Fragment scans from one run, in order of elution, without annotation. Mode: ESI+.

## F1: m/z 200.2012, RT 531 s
10-50% | 178.0077,178.9633
>50% | 200.1981

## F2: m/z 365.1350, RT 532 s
<10% | 363.2171,305.1611,289.2799
10-50% | 181.0905,324.0660,252.0926,277.1374,289.2469,253.1432,205.1216,363.2646
>50% | 365.1315

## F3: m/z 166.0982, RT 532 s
10-50% | 123.1110
>50% | 166.0982

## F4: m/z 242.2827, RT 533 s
>50% | 95.0843,120.0795,167.1387,226.1855,179.1404

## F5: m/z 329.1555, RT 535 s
<10% | 327.3745,202.8952
10-50% | 207.1339,327.2407,205.0453,310.1598,327.1367
>50% | 329.1550

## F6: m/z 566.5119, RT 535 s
>50% | 314.2643,282.2859,298.2648,327.3311,328.2740,117.0926,151.1439,206.1947,315.2634,183.1161,564.3658,133.0838,249.2187,566.5172,146.9752,564.6569,337.0969,311.0251

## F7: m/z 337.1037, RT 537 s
<10% | 156.1442,220.2142,321.3259,206.2028,235.1342,142.1287,291.0417,303.3004,335.1530,335.3096,197.1924,277.1850,321.2682,291.2665,274.2613
10-50% | 87.0460,308.1211
>50% | 337.1038

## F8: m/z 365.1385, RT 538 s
10-50% | 317.2924,305.2419
>50% | 307.1540,165.0894,213.1698,324.3264,125.1292,196.1790,363.1679,349.3563,238.1135,310.3143,331.3340,363.1935,347.1795,247.1333,194.0466

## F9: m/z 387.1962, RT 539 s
<10% | 385.3378,165.0804,189.1448,371.3221,255.2271,384.2846,267.9854,341.2005
10-50% | 385.2590,190.9947,367.3453,385.2998,132.1044,111.1161,371.2223,369.1952,385.2138
>50% | 387.1987

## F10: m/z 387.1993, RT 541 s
<10% | 193.1632,189.1654,295.1053,340.3547,368.1006,191.1804,385.2070,369.3390
10-50% | 385.2542,385.2947,121.0600,385.3524,341.1928,200.0155,191.1364,292.2355,219.9905
>50% | 387.2029

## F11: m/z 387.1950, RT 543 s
10-50% | 385.3509,385.2873,385.1914,137.1287,157.0855,203.1744,215.1338,245.2237,195.1430,246.2216,385.2266,176.1507,284.0854,269.2280,248.2038,256.1248
>50% | 387.1968,95.0861

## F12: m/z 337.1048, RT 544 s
<10% | 281.1343,165.1606,303.3007,335.1820,179.1849,142.1218,279.2165,141.1629,137.1304,335.2201,259.1439,335.1471,283.2001,261.3164,125.0914
10-50% | 321.3165
>50% | 337.1054

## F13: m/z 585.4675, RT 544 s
10-50% | 583.4467,175.0993,566.5095,215.1776,117.0874,281.2430,161.1339,286.1492,300.2638,95.0447,411.3625,181.1183,269.2380,568.5219,213.1430,283.1688,291.2073
>50% | 585.4749

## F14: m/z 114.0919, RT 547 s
10-50% | 113.0695,113.0570,113.9644
>50% | 114.0903

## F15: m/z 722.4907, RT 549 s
<10% | 233.1742,175.1289,234.1745,465.3343
10-50% | 607.3892,439.1975,383.1400,664.4523,551.3262,552.3328,327.0774,608.3952,496.2574,440.2059,665.4597,115.0748
>50% | 663.4493,495.2662

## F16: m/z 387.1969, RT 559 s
<10% | 250.9977,283.2731,369.2502,355.7307
10-50% | 385.2529,329.1591,157.0835,370.2265,195.0934,223.0592,265.2108,385.2992,95.0846,299.1422
>50% | 387.1993

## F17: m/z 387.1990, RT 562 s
<10% | 148.0564,374.1024,349.2001
10-50% | 109.0634,385.2478,97.0676,369.2524,385.1762,245.1065,99.0437,239.1665,372.2217,124.0855,353.2217,127.0772
>50% | 387.1955,385.3438

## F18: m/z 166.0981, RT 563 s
<10% | 124.0879
10-50% | 123.0782,123.1208
>50% | 166.0997

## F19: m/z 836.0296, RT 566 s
10-50% | 233.1753,155.0128,807.9955,253.2206,809.0170,231.1043,771.5126,141.1684,255.9763,543.9723,366.2782,450.3043,271.1945,245.2287,225.0477,101.0621,203.1239
>50% | 836.0297

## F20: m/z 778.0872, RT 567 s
<10% | 117.0897,695.0004,541.9729,228.2000,297.9327,199.2080,157.1239,238.9609,429.9474,223.0629,235.9772,694.9759,175.1369,269.9385
10-50% | 736.0401,778.0829,561.9791
>50% | 693.9880

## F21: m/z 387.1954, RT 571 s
10-50% | 338.3531
>50% | 385.2570,181.1381,367.2838,300.1563,210.2536,241.1141,179.1122,311.1894,311.2167,341.1853,385.2186,369.1872,385.0104,223.0702

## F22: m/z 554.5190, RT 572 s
<10% | 282.2752,224.2408,267.2245,263.2327,266.2876,552.4779,507.5029,520.5074,533.4697,509.4022,198.2070
10-50% | 537.5031,518.4974,265.2737,252.2731,538.5101
>50% | 536.5014,264.2683

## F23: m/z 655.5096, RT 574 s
<10% | 215.1609,173.0727,653.5651,143.1021
10-50% | 222.0598,159.1386,416.2649,269.2499,203.1305,205.1980,470.4123,270.0389,309.2739,653.4695,652.5620,428.3367,355.2756
>50% | 655.5192

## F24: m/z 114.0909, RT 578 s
10-50% | 86.0585
>50% | 114.0925

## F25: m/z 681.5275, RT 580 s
<10% | 391.2041,264.2748,85.1013,569.3092,117.0893,345.0702,597.9510,625.3701,181.1248,257.2381,292.2972,282.2851,514.2654,207.1204,355.2431
10-50% | 679.5128,133.0893
>50% | 681.5323

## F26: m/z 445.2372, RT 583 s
10-50% | 381.8410,171.1379,360.0098,443.1683
>50% | 443.3300,290.2037,223.0538,326.1725,347.3156,427.3223,266.2033,82.9904,349.1955,183.2106

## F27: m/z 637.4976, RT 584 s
<10% | 309.7031,233.1393,117.0882,177.1088,262.1595,635.4844,173.1115,174.0227,255.1581,261.2184,291.2203,279.2331,367.2628,253.2085,314.2779,241.2037,389.2009
>50% | 637.4979

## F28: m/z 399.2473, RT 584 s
10-50% | 299.1581,175.1049,101.0606,374.1000,162.0959,225.1122,281.2137,199.0819,245.1366,343.2590,328.2007,343.2165,315.1715,185.0812,283.1754
>50% | 399.2460

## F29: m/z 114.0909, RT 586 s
<10% | 114.0526
10-50% | 113.0699
>50% | 114.0888

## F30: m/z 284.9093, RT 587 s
10-50% | 256.8894,267.1837,202.8647,227.1196,243.8858,277.9109,263.8814,192.8717,215.0842,207.1040,210.8798,262.8885,279.9099,283.2743
>50% | 261.8952,257.8961,206.9918,251.9175

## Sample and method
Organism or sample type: Homo sapiens
MS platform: maXis
Preparation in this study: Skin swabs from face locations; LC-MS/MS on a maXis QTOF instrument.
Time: day 14, 88 hours after use
Material: facial skin swab
Treatment: Colgate facial cleanser
Data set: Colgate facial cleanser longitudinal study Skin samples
